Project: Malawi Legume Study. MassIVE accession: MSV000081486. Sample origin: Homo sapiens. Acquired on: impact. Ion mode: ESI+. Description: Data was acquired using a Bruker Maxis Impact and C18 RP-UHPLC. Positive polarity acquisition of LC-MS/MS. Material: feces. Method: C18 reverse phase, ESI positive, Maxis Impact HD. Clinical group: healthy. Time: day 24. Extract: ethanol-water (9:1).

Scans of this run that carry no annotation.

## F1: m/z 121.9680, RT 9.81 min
mz,intensity
83.048,8
95.062,7
121.965,100

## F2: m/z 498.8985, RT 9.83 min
mz,intensity
85.929,4
90.975,24
129.018,6
158.962,18
180.957,6
184.897,6
190.820,5
204.069,5
211.023,4
215.032,6
225.986,6
226.955,100
227.079,4
227.954,7
228.959,5
259.093,7
264.270,6
284.773,4
291.963,6
294.938,11
320.862,6
344.239,5
350.974,5
362.208,5
362.925,35
363.885,9
363.929,5
365.125,7
367.121,5
385.980,4
428.990,5
431.859,5
462.927,5
496.333,6
496.831,8
497.210,9

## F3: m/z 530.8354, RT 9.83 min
mz,intensity
90.975,20
134.088,3
158.966,35
171.994,4
196.095,3
199.028,4
200.959,4
226.916,5
226.950,100
244.963,3
255.153,4
259.018,4
259.966,5
265.905,3
270.251,4
282.073,3
294.951,8
298.970,4
316.805,3
328.081,4
331.060,3
357.862,3
362.928,5
363.773,3
366.967,5
373.023,3
391.885,3
393.228,3
394.964,4
398.977,3
413.863,3
436.924,4
468.873,3
493.003,3
527.439,3
528.501,4

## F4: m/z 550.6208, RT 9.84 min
mz,intensity
90.977,4
128.994,1
168.976,1
216.927,1
219.059,1
226.950,2
246.078,1
270.315,1
282.275,1
284.965,1
296.327,1
298.347,10
299.310,1
299.347,3
316.982,1
321.006,1
322.984,1
335.978,1
343.009,1
345.132,1
345.191,1
345.769,1
345.885,1
350.969,1
413.268,1
417.009,2
467.980,2
483.991,1
485.222,1
507.078,1
513.415,2
513.513,1
530.349,1
543.519,1
548.378,2
550.628,100

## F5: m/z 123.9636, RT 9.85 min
mz,intensity
82.070,17
83.060,24
84.052,12
123.963,100

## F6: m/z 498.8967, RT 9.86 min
mz,intensity
87.044,7
90.951,8
90.975,32
91.978,6
147.004,5
158.964,44
185.891,5
190.906,6
190.972,5
225.999,4
226.953,100
227.955,12
228.959,5
229.098,4
231.057,4
232.097,5
251.076,5
265.125,6
281.838,7
291.908,4
294.930,9
299.126,5
329.215,5
362.927,5
363.924,5
364.977,4
367.043,7
367.177,4
454.063,4
459.015,8
496.322,6
496.383,5
496.835,5
496.985,4
497.021,4
497.257,12

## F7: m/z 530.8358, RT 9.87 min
mz,intensity
90.977,23
120.983,6
135.008,3
140.973,4
142.939,4
157.827,5
158.962,38
166.098,4
170.957,4
185.887,4
190.020,3
190.967,3
198.995,3
226.952,100
227.953,3
228.960,8
256.962,4
263.967,4
267.982,5
269.230,4
294.839,5
315.120,3
326.874,4
326.898,3
334.094,4
339.036,7
352.819,5
401.248,4
418.970,4
420.963,4
434.208,3
486.970,6
489.030,4
503.076,4
528.241,4
528.501,4

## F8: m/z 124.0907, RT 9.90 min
mz,intensity
82.937,1
83.059,4
84.043,1
84.078,1
87.930,1
107.062,1
124.087,100

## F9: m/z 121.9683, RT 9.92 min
mz,intensity
83.058,3
121.966,100

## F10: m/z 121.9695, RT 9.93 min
mz,intensity
82.066,10
121.966,100

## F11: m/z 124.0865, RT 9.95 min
mz,intensity
83.061,4
124.087,100

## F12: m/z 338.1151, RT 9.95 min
mz,intensity
102.998,22
132.985,34
134.941,23
155.071,13
158.965,17
167.966,15
190.907,15
204.988,22
211.755,13
213.880,16
237.104,16
256.264,16
295.011,30
321.118,18
335.738,11
336.250,17
338.110,100

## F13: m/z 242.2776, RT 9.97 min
mz,intensity
90.977,13
107.967,100
173.983,18
174.019,17

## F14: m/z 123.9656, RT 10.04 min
mz,intensity
83.059,45
106.911,12
108.055,13
123.965,100

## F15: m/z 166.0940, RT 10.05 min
mz,intensity
82.028,8
108.040,8
124.086,100
125.074,10
125.087,10
148.087,7
149.084,5
151.087,7

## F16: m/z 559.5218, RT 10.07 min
mz,intensity
90.976,47
120.987,6
140.961,11
141.872,6
158.967,29
163.073,10
184.887,8
221.068,10
226.922,7
226.950,16
243.954,11
254.050,9
256.904,6
284.816,6
322.961,6
324.265,5
337.101,7
341.030,9
358.949,6
363.874,8
364.902,6
395.154,6
420.703,8
420.878,7
422.108,6
422.873,8
425.118,6
492.999,7
513.026,8
534.986,8
556.587,6
556.943,7
557.461,11
557.493,14
557.593,6
559.514,100

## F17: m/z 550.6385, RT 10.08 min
mz,intensity
87.042,17
90.979,30
120.987,16
158.965,58
179.082,19
183.019,15
190.017,18
216.922,28
222.986,19
226.949,35
227.961,12
273.114,12
281.909,15
284.297,17
298.273,13
298.348,100
299.349,69
310.052,17
332.968,15
354.896,19
368.968,14
372.968,13
382.985,17
405.873,20
414.228,19
416.027,13
418.224,13
455.951,18
467.005,13
480.991,16
481.211,13
482.995,22
506.996,15
530.644,23
547.505,18
548.323,12

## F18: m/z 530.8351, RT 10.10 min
mz,intensity
90.976,19
106.963,4
158.963,19
159.969,4
174.951,3
179.068,3
189.046,3
226.893,2
226.922,5
226.951,100
243.036,3
243.941,2
258.964,3
279.973,2
285.813,2
292.956,3
294.933,2
294.970,3
301.204,3
316.845,3
362.925,5
392.948,3
395.101,2
396.885,2
397.019,2
397.217,3
487.972,2
488.415,2
491.181,4
528.849,3

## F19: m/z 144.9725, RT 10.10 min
mz,intensity
103.953,2
116.971,1
117.981,1
121.966,100
122.969,2
123.962,4
131.962,12

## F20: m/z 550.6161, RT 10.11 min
mz,intensity
90.980,26
158.964,16
175.149,11
191.180,16
200.956,13
213.175,13
216.918,22
217.005,19
217.934,26
226.944,34
229.123,15
235.158,16
238.088,15
243.941,44
257.892,14
275.885,13
276.960,19
285.832,14
295.896,17
298.347,100
301.743,17
309.192,13
312.989,13
315.179,15
336.148,12
347.065,18
368.692,16
392.883,12
412.991,17
445.232,14
506.986,15
534.541,12
536.179,14
544.545,12
548.317,17
548.530,15

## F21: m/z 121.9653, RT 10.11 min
mz,intensity
83.067,4
121.965,100

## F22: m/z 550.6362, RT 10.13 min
mz,intensity
80.944,1
101.071,2
148.982,1
202.990,1
218.920,1
226.950,1
243.943,4
252.876,2
264.262,2
296.338,1
298.345,14
299.349,2
300.161,2
300.349,2
300.992,2
326.886,1
344.217,1
366.992,3
399.934,1
414.929,2
418.939,2
424.106,1
482.976,2
489.312,2
491.297,2
496.241,1
507.159,1
519.684,1
533.279,2
548.343,2
548.534,2
550.629,100

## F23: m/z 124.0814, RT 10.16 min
mz,intensity
83.058,100
84.047,48
100.946,33
107.058,30

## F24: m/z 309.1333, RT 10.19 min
mz,intensity
121.068,8
153.129,5
175.012,6
202.109,6
203.017,5
240.956,6
251.004,4
253.135,4
307.082,6
307.209,6
309.129,100

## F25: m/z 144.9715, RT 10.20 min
mz,intensity
104.048,1
119.978,1
121.966,100
122.966,2
123.964,8
131.960,11

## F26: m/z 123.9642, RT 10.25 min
mz,intensity
77.103,11
83.057,9
123.964,100

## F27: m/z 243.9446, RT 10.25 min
mz,intensity
87.978,6
90.976,10
107.945,5
107.966,18
133.977,6
147.086,4
158.084,5
160.106,4
161.108,8
162.105,5
175.033,5
175.956,5
177.014,4
199.000,5
221.006,4
242.283,100

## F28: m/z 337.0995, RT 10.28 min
mz,intensity
135.003,13
179.139,3
207.959,4
208.099,4
221.117,5
269.001,4
295.162,5
335.184,7
335.215,4
335.271,5
337.105,100

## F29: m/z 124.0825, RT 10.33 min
mz,intensity
83.060,100
84.055,25
116.970,44

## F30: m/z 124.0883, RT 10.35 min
mz,intensity
83.061,1
84.048,2
124.087,100
